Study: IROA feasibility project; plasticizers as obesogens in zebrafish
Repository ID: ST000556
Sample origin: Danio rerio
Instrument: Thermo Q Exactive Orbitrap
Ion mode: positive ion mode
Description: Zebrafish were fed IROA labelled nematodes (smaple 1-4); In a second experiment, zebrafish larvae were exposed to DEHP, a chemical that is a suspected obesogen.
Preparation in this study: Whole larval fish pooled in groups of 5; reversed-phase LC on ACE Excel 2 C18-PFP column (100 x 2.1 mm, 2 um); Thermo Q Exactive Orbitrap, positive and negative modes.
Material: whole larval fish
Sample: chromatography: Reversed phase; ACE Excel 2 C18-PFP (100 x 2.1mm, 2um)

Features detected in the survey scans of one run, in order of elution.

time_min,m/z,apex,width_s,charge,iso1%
11.35,166.097,2.1e5,119,-,-
11.36,281.171,7.2e4,5,-,-
11.36,169.122,7.6e4,3,-,-
11.36,268.187,5.9e4,13,-,-
11.36,141.127,3.6e4,5,-,-
11.37,266.151,8.1e4,11,-,-
11.37,356.279,7.9e4,2,1,22
11.37,90.507,4.9e4,2,-,-
11.38,90.549,4.6e4,4,-,-
11.38,89.507,1.3e5,6,-,-
11.39,90.507,5.1e4,2,-,-
11.41,205.179,8.1e4,2,-,-
11.41,273.253,7.8e4,1,-,-
11.41,163.093,4.2e4,2,-,-
11.41,369.189,7.8e4,2,1,20
11.41,331.248,6.1e4,3,-,-
11.41,215.163,5.9e4,2,-,-
11.41,77.038,4.7e4,1,-,-
11.41,372.072,3.7e4,2,-,-
11.41,225.195,2.5e5,2,1,16
11.41,353.229,6.1e4,2,-,-
11.42,181.122,1.1e5,3,-,-
11.42,591.199,3.7e4,2,-,-
11.42,248.170,3.7e4,25,-,-
11.42,144.048,1.8e5,2,-,-
11.42,151.533,1.0e5,2,-,-
11.42,186.054,9.8e4,3,-,-
11.42,311.196,5.6e4,3,-,-
11.42,135.558,5.4e4,3,-,-
11.42,155.036,4.7e4,2,-,-
11.42,172.045,4.0e4,2,-,-
11.42,223.096,2.2e5,2,1,18
11.42,345.112,1.7e5,3,1,18
11.42,569.218,1.6e5,2,1,32
11.42,834.346,1.2e5,2,1,66
11.42,386.138,9.2e4,3,1,29
11.42,124.515,7.8e4,3,-,-
11.42,862.346,7.3e4,2,1,45
11.42,878.308,6.4e4,2,-,-
11.42,350.091,4.9e4,2,-,-
11.42,363.122,4.8e4,3,-,-
11.42,211.169,4.7e4,12,-,-
11.42,469.162,4.0e4,2,-,-
11.42,553.248,3.7e4,1,-,-
11.43,107.049,2.1e5,2,1,6
11.43,249.563,1.4e5,2,2,32
11.43,165.863,9.9e4,2,-,-
11.43,79.054,8.8e4,2,-,-
11.43,121.078,6.8e4,2,-,-
11.43,856.325,6.6e4,2,-,-
11.43,884.327,6.4e4,1,1,60
11.43,369.111,5.0e4,2,-,-
11.43,304.094,4.9e4,2,-,-
11.43,160.539,4.4e4,2,-,-
11.43,152.552,2.5e5,2,2,18
11.43,597.215,2.4e5,2,1,32
11.43,192.065,2.2e5,2,-,-
11.43,144.563,2.2e5,2,-,-
11.43,333.583,2.1e5,1,2,29
11.43,77.038,2.0e5,2,-,-
11.43,190.086,1.8e5,2,-,-
11.43,91.053,1.7e5,2,-,-
11.43,361.613,1.1e5,2,2,35
11.43,257.081,1.0e5,2,-,-
11.43,330.076,9.4e4,3,-,-
11.43,389.644,8.7e4,2,-,-
11.43,156.070,8.5e4,2,-,-
11.43,166.313,7.8e4,2,-,-
11.43,205.573,7.3e4,2,-,-
11.43,104.062,7.1e4,2,-,-
11.43,132.540,5.2e4,2,-,-
11.43,157.553,5.1e4,2,-,-
11.43,417.678,5.0e4,1,-,-
11.43,185.060,2.5e5,2,2,22
11.43,123.033,2.0e5,3,-,-
11.43,289.049,1.7e5,3,-,-
11.43,232.058,1.6e5,2,-,-
11.43,141.044,1.6e5,3,-,-
11.43,148.076,1.3e5,2,-,-
11.43,133.520,8.9e4,3,-,-
11.43,142.525,7.4e4,2,-,-
11.43,98.096,6.4e4,2,-,-
11.43,156.030,5.4e4,3,-,-
11.43,413.101,4.9e4,2,-,-
11.44,172.152,4.6e4,42,-,-
11.44,108.518,3.6e4,3,-,-
11.44,245.059,4.7e4,2,-,-
11.44,437.182,4.6e4,1,-,-
11.44,83.536,3.9e4,1,-,-
11.44,614.245,2.1e5,2,1,38
11.44,171.138,1.1e5,3,-,-
11.44,636.223,7.4e4,1,-,-
11.44,84.057,6.2e4,4,-,-
11.44,276.586,4.1e4,2,-,-
11.44,75.063,3.9e4,1,-,-
11.45,248.555,1.8e5,2,-,-
11.45,608.225,6.7e4,2,-,-
11.45,409.151,4.9e4,1,-,-
11.45,381.121,4.1e4,1,-,-
11.45,226.559,2.4e5,2,2,20
11.45,118.065,2.0e5,4,-,-
11.45,204.566,6.6e4,2,-,-
11.45,592.261,5.3e4,1,-,-
11.45,252.095,4.6e4,2,-,-
11.45,115.054,4.1e4,2,-,-
11.45,153.127,3.9e4,3,-,-
11.45,203.081,1.0e5,2,-,-
11.45,271.068,9.7e4,2,-,-
11.45,317.195,9.1e4,2,-,-
11.45,339.176,8.2e4,2,-,-
11.45,99.014,5.5e4,1,-,-
11.45,389.102,5.3e4,3,-,-
11.45,299.185,4.9e4,2,-,-
11.45,674.506,4.1e4,4,-,-
11.46,631.275,3.0e5,2,1,39
11.46,653.257,1.8e5,2,1,44
11.46,343.106,1.8e5,2,1,24
11.46,217.097,6.6e4,1,-,-
11.46,74.023,5.8e4,2,-,-
11.46,476.194,5.1e4,1,2,53
11.46,675.237,4.6e4,2,-,-
11.46,143.041,4.1e4,3,-,-
11.46,456.688,4.1e4,1,-,-
11.46,156.545,3.9e4,2,-,-
11.46,172.057,3.7e4,1,-,-
11.46,369.086,3.5e4,2,-,-
11.46,246.065,2.4e5,2,2,24
11.46,187.087,2.4e5,2,-,-
11.46,328.060,2.2e5,2,1,20
11.46,117.057,1.4e5,2,1,10
11.46,384.123,1.2e5,3,1,24
11.46,144.081,1.2e5,3,-,-
11.46,89.507,1.2e5,2,-,-
11.46,171.038,8.1e4,3,-,-
11.46,170.059,7.4e4,2,-,-
11.46,647.241,7.4e4,2,1,42
11.46,183.566,7.0e4,1,-,-
11.46,609.293,6.7e4,1,1,20
11.46,261.087,6.7e4,2,-,-
11.46,185.627,5.2e4,155,-,-
11.46,261.159,4.0e4,2,-,-
11.46,155.063,3.9e4,1,-,-
11.46,112.037,3.6e4,3,-,-
11.46,296.091,3.5e4,1,-,-
11.47,111.541,3.0e5,6,-,-
11.47,132.081,2.7e5,2,1,9
11.47,142.539,2.6e5,2,-,-
11.47,88.023,2.0e5,8,-,-
11.47,268.060,1.7e5,2,2,34
11.47,147.068,1.2e5,2,-,-
11.47,113.035,1.1e5,5,-,-
11.47,304.141,8.6e4,3,-,-
11.47,154.539,8.1e4,2,-,-
11.47,349.111,8.0e4,3,-,-
11.47,224.070,7.0e4,2,-,-
11.47,150.525,6.6e4,2,-,-
11.47,143.072,6.0e4,2,-,-
11.47,90.506,5.8e4,6,-,-
11.47,163.544,4.8e4,2,-,-
11.47,144.020,3.7e4,2,-,-
11.47,108.536,6.3e4,5,-,-
11.47,175.576,3.6e4,2,-,-
11.48,407.298,5.0e4,5,-,-
11.48,369.188,4.3e4,2,-,-
11.49,424.327,1.8e5,5,1,22
11.49,83.536,3.8e4,48,-,-
11.50,102.062,6.1e4,2,-,-
11.50,429.282,5.7e4,5,1,25
11.51,152.947,4.6e4,50,-,-
11.52,227.164,5.3e4,3,-,-
11.52,83.517,5.0e4,7,-,-
11.52,186.019,4.8e4,64,-,-
11.53,245.174,1.3e5,2,1,13
11.53,251.127,4.6e4,3,-,-
11.53,255.156,4.0e4,3,-,-
11.54,92.522,1.9e5,35,-,-
11.54,151.075,1.6e5,4,1,9
11.54,195.137,6.1e4,3,-,-
11.54,97.515,4.3e4,65,-,-
11.54,99.014,3.7e4,3,-,-
11.54,95.044,8.8e4,73,-,-
11.54,172.169,5.4e4,3,-,-
11.54,213.148,4.3e4,3,-,-
11.55,102.006,7.6e4,13,-,-
11.55,230.247,4.6e4,3,-,-
11.55,148.977,4.3e4,52,-,-
11.55,103.050,3.9e4,137,-,-
11.56,73.532,5.7e4,11,-,-
11.56,90.507,5.2e4,8,-,-
11.56,169.159,7.5e4,10,-,-
11.57,89.507,1.2e5,8,-,-
11.57,343.295,1.0e5,3,1,27
11.58,376.201,3.0e5,3,1,24
11.58,83.517,4.0e4,2,-,-
11.59,229.143,9.1e4,3,-,-
11.59,194.118,5.7e4,257,-,-
11.59,90.549,4.4e4,12,-,-
11.60,293.109,4.5e4,2,1,21
11.61,82.022,1.1e5,6,-,-
11.61,111.522,5.2e4,128,-,-
